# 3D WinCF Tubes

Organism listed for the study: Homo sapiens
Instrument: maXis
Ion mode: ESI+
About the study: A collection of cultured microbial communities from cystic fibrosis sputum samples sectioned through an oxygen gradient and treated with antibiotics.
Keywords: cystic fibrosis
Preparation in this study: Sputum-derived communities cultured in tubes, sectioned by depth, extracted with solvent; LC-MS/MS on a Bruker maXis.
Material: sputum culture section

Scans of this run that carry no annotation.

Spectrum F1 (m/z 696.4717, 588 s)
strong (>30%): 87.041 117.087 184.069 203.125 229.149
medium (5-30%): 101.071 175.129 200.119 201.125 204.126 261.163 692.547 693.573 694.621

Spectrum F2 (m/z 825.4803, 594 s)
strong (>30%): 184.071
medium (5-30%): 146.978 186.072 264.270 267.993 269.221 305.978 306.977 320.927 630.615 707.551 811.709 823.652 825.482

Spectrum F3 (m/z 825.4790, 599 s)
strong (>30%): 184.071 305.977
medium (5-30%): 146.981 162.954 185.075 206.048 250.236 264.267 265.268 306.979 630.615 782.631 823.528 825.481

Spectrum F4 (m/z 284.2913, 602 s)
strong (>30%): 146.058 175.060 186.054
medium (5-30%): 105.067 130.062 140.966 147.065 174.051 174.828 186.080 187.057 188.070 200.063 202.098

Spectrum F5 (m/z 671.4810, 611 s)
strong (>30%): 671.481
medium (5-30%): 60.910 135.115 203.120 261.260 264.263 282.263 312.342 325.207 333.189 467.363 574.481 597.521 669.463

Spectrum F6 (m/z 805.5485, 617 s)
strong (>30%): 184.073 283.998
medium (5-30%): 146.978 266.992 599.497 623.497 624.499 625.510 689.632 745.464 747.499 751.523 803.588 805.545

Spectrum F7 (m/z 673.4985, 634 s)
strong (>30%): 673.498
medium (5-30%): 95.085 109.105 119.081 168.074 172.131 178.111 221.226 229.140 233.142 281.289 306.318 391.245 581.666

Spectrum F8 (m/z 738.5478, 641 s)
strong (>30%): 184.070 738.549
medium (5-30%): 120.964 125.000 164.006 185.075 509.677 577.514 597.487 599.504 600.500 735.456 735.578 736.452

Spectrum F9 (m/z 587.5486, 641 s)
strong (>30%): 585.469 587.548
medium (5-30%): 111.083 153.089 184.074 285.241 298.283 301.312 310.319 474.314 481.441 584.346 585.576 585.633

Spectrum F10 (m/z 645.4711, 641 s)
strong (>30%): 264.266 645.468
medium (5-30%): 156.192 175.034 203.125 313.277 314.270 333.204 334.204 369.263 389.232 475.280 589.504 643.581

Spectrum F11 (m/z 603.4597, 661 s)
strong (>30%): 601.522 603.453
medium (5-30%): 149.130 194.119 196.102 240.185 263.157 284.281 319.213 325.234 374.952 475.310 531.240 601.615

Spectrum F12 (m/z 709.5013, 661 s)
strong (>30%): 184.074 641.504 642.516
medium (5-30%): 89.056 90.978 185.076 264.268 346.297 511.562 592.509 643.536 644.549 669.445 705.458

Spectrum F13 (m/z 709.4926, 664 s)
strong (>30%): 185.075 641.510 642.512 643.520
medium (5-30%): 156.092 184.067 383.331 495.264 552.334 571.476 603.469 641.594 647.423 648.419

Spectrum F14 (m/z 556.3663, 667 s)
strong (>30%): 87.039 117.104 221.096 242.284 283.163 298.299 311.303 393.136 402.330 420.339 441.323 498.393 553.367 554.575

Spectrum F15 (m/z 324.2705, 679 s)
strong (>30%): 324.272
medium (5-30%): 90.969 99.012 99.995 100.019 101.004 112.019 126.031 128.041 150.091 168.794 226.156 266.091 285.157

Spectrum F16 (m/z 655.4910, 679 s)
strong (>30%): 655.492
medium (5-30%): 77.036 117.092 157.152 235.178 264.269 319.228 339.290 341.207 373.303 481.276 588.529 593.270 652.584

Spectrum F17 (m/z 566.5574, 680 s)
strong (>30%): 264.266 282.277 310.308
medium (5-30%): 138.125 231.282 252.265 265.273 266.266 283.281 299.306 311.311 327.336 564.582 566.561

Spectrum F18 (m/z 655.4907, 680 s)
strong (>30%): 655.499
medium (5-30%): 133.083 148.032 153.121 177.109 195.104 208.066 264.281 317.209 373.228 373.268 588.537 589.525 653.642

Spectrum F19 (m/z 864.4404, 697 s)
strong (>30%): 119.084 120.086 157.119 233.169 428.255 429.249 864.442
medium (5-30%): 83.045 137.094 239.095 397.203 414.213 575.292 861.647

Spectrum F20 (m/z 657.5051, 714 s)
strong (>30%): 657.502
medium (5-30%): 114.091 209.211 235.161 291.214 319.218 320.215 321.240 327.280 339.282 355.247 371.227 655.534 655.689

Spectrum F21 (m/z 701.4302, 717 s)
strong (>30%): 184.070 645.371 646.371
medium (5-30%): 133.083 185.068 253.252 334.204 567.318 569.333 631.639 633.516 646.469 647.367 663.456

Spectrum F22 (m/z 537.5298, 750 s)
strong (>30%): 282.276
medium (5-30%): 162.991 207.117 224.970 233.080 235.205 268.302 277.056 281.285 283.275 294.933 299.309 300.307 340.159

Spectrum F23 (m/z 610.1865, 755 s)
strong (>30%): 221.082 285.010 299.061 355.071 356.074 357.067
medium (5-30%): 147.063 149.042 239.094 240.093 267.000 326.963 415.037 418.996

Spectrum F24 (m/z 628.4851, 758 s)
strong (>30%): 560.498 561.500
medium (5-30%): 137.126 265.198 312.320 313.273 337.268 358.299 393.237 498.294 542.449 559.330 561.701 562.508

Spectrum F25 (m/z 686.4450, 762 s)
strong (>30%): 560.500 561.507
medium (5-30%): 81.066 124.081 157.055 184.068 369.341 562.507 576.509 598.573 619.524 621.824 639.491 686.441

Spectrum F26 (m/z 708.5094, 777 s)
strong (>30%): 495.262 551.328 552.332 607.390 608.393 663.456 664.450
medium (5-30%): 105.104 133.083 184.070 289.169 447.358 496.269 609.399

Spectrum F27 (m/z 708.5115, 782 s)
strong (>30%): 495.264 551.328 552.331 607.390 608.392 663.451 664.455
medium (5-30%): 184.069 439.204 496.271 551.399 553.325 609.392 665.458

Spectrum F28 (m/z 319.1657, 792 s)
strong (>30%): 237.113 319.165
medium (5-30%): 109.056 142.076 186.095 199.129 205.103 213.112 214.106 220.134 236.107 238.108 279.137 280.154
